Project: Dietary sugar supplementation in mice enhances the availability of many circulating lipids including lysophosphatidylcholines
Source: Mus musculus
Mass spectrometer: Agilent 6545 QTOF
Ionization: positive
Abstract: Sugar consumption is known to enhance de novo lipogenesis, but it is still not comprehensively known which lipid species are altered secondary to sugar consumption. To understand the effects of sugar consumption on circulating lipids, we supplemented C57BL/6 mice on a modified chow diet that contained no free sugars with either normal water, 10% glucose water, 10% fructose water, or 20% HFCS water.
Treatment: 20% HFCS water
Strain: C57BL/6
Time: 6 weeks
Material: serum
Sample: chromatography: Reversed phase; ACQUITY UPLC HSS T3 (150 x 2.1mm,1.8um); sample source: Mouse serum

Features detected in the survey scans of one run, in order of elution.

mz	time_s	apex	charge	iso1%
430.4	478	5.3e2	-	-
1012.7	478	3.3e2	-	-
584.5	478	4.9e2	-	-
496.4	479	9.4e2	-	-
452.4	479	7.4e2	-	-
836.8	479	3.9e2	-	-
660.8	479	3.8e2	-	-
340.3	481	4.0e2	-	-
434.8	481	3.2e2	-	-
214.9	482	3.6e2	-	-
1166.7	482	3.5e2	-	-
355.3	483	9.3e2	-	-
588.8	483	3.6e2	-	-
212.2	484	7.7e2	-	-
228.2	484	5.6e2	-	-
377.3	485	5.5e2	-	-
455.5	485	1.1e3	1	34
392.3	485	4.5e2	-	-
257.3	485	4.0e2	-	-
504.4	485	3.7e2	-	-
319.3	486	3.4e2	-	-
398.4	486	5.4e2	-	-
572.4	486	3.6e2	-	-
280.3	487	1.3e3	-	-
716.4	488	4.1e2	-	-
540.4	489	3.7e2	-	-
836.8	490	3.4e2	-	-
1012.7	492	3.3e2	-	-
528.4	493	3.5e2	-	-
408.4	493	3.4e2	-	-
626.4	493	3.6e2	-	-
228.2	494	4.6e2	-	-
248.2	494	6.7e2	-	-
660.7	494	3.8e2	-	-
214.9	494	3.6e2	-	-
441.4	495	2.0e3	-	-
298.3	495	8.2e2	-	-
398.4	495	4.5e2	-	-
337.3	495	5.0e2	-	-
392.3	495	4.3e2	-	-
370.4	497	4.9e2	-	-
496.4	497	5.3e2	-	-
734.0	497	4.8e2	-	-
270.3	499	1.5e3	-	-
434.8	499	4.1e2	-	-
748.8	500	7.3e2	-	-
733.5	500	4.1e2	-	-
712.0	502	5.1e2	-	-
792.8	503	7.9e2	-	-
711.5	503	7.2e2	-	-
716.4	503	3.8e2	-	-
660.7	503	3.3e2	-	-
820.5	503	3.1e2	-	-
484.4	504	3.8e2	-	-
528.4	504	3.3e2	-	-
892.5	505	3.3e2	-	-
689.5	507	8.8e2	-	-
452.4	507	5.6e2	-	-
690.0	508	6.6e2	-	-
563.6	510	7.9e2	-	-
265.3	510	4.0e2	-	-
748.8	510	7.3e2	-	-
632.8	510	3.6e2	-	-
667.5	512	9.0e2	-	-
564.6	512	3.8e2	-	-
668.0	513	7.4e2	-	-
466.3	514	4.2e2	-	-
283.3	515	1.8e3	-	-
908.6	515	3.9e2	-	-
1012.7	515	3.2e2	-	-
646.0	517	9.9e2	-	-
672.4	517	3.8e2	-	-
645.5	518	1.1e3	-	-
408.4	518	4.4e2	-	-
660.8	518	3.6e2	-	-
616.5	519	3.7e2	-	-
412.9	521	4.1e2	-	-
623.5	522	1.4e3	1	22
257.3	522	4.1e2	-	-
398.4	522	1.0e3	-	-
624.0	523	8.3e2	-	-
610.8	524	4.0e2	-	-
262.3	525	4.2e2	-	-
848.5	525	4.1e2	-	-
1012.7	526	3.4e2	-	-
601.9	526	7.3e2	-	-
399.4	526	3.7e2	-	-
434.8	527	3.7e2	-	-
265.3	527	3.6e2	-	-
326.3	529	1.7e3	-	-
601.4	529	1.6e3	1	31
572.4	530	3.5e2	-	-
660.7	531	3.9e2	-	-
248.2	532	1.0e3	-	-
214.9	533	3.4e2	-	-
579.4	533	1.3e3	-	-
579.9	533	8.8e2	-	-
410.4	534	3.3e2	-	-
474.4	535	7.3e2	-	-
193.2	535	4.7e2	-	-
435.4	535	3.6e2	-	-
228.2	535	1.1e3	-	-
250.2	535	3.7e2	-	-
484.4	535	3.4e2	-	-
660.8	535	3.3e2	-	-
408.3	536	1.2e3	-	-
214.9	536	3.2e2	-	-
473.4	537	1.9e3	-	-
792.8	537	7.8e2	-	-
487.4	537	6.0e2	-	-
257.3	537	5.9e2	-	-
660.7	537	4.2e2	-	-
424.3	538	4.4e2	-	-
814.8	538	7.1e2	-	-
458.4	538	6.1e2	-	-
557.9	539	1.1e3	-	-
370.4	539	4.2e2	-	-
434.8	539	3.9e2	-	-
1012.7	539	3.8e2	-	-
610.8	539	3.8e2	-	-
748.8	539	8.0e2	-	-
557.4	540	1.1e3	1	33
597.4	540	5.4e2	-	-
257.3	541	4.0e2	-	-
748.8	542	6.6e2	-	-
219.2	542	4.5e2	-	-
484.4	542	3.4e2	-	-
535.9	543	8.5e2	-	-
836.8	543	3.9e2	-	-
535.4	544	1.0e3	-	-
574.4	544	6.3e2	-	-
1052.8	544	3.8e2	-	-
283.3	544	1.6e3	-	-
529.4	544	4.4e2	-	-
716.4	545	3.8e2	-	-
748.8	546	6.3e2	-	-
214.9	547	3.7e2	-	-
513.9	550	6.4e2	-	-
513.4	550	1.1e3	-	-
748.8	550	5.4e2	-	-
1166.7	550	3.1e2	-	-
792.8	551	7.0e2	-	-
1008.7	551	6.3e2	-	-
528.4	551	3.8e2	-	-
716.4	552	3.7e2	-	-
257.3	554	3.6e2	-	-
1144.7	555	3.5e2	-	-
964.7	557	5.4e2	-	-
491.4	557	8.5e2	-	-
679.5	557	3.3e2	-	-
491.9	558	5.2e2	-	-
528.4	559	3.9e2	-	-
283.3	559	1.8e3	-	-
423.3	559	3.2e2	-	-
678.5	560	7.2e2	-	-
748.8	561	6.7e2	-	-
848.5	561	4.2e2	-	-
660.8	561	4.1e2	-	-
760.5	561	3.5e2	-	-
469.4	562	6.1e2	-	-
434.8	562	3.8e2	-	-
469.9	562	3.7e2	-	-
920.7	562	5.8e2	-	-
214.9	564	3.4e2	-	-
748.8	565	5.6e2	-	-
704.5	565	3.5e2	-	-
430.4	566	1.3e3	-	-
424.3	566	6.1e2	-	-
228.2	567	1.4e3	-	-
487.4	567	8.9e2	1	46
221.2	567	4.9e2	-	-
226.2	567	4.4e2	-	-
198.2	567	4.2e2	-	-
408.3	568	1.8e3	1	28
431.4	568	3.9e2	-	-
193.2	568	4.5e2	-	-
175.1	568	3.8e2	-	-
244.2	568	3.8e2	-	-
211.2	569	6.5e2	-	-
250.2	570	6.0e2	-	-
540.3	571	9.0e2	1	44
453.2	571	6.6e2	-	-
876.7	571	6.4e2	-	-
554.3	571	4.8e2	-	-
334.3	571	3.8e2	-	-
748.8	572	6.4e2	-	-
660.8	572	4.2e2	-	-
423.3	573	3.4e2	-	-
724.4	574	8.1e2	1	45
572.4	575	3.4e2	-	-
738.5	575	3.3e2	-	-
832.6	576	7.7e2	1	46
748.8	578	5.6e2	-	-
456.8	578	3.6e2	-	-
262.3	579	7.6e2	-	-
660.5	579	3.9e2	-	-
760.5	579	3.9e2	-	-
748.8	581	4.9e2	-	-
453.3	584	4.1e2	-	-
788.6	584	7.5e2	1	48
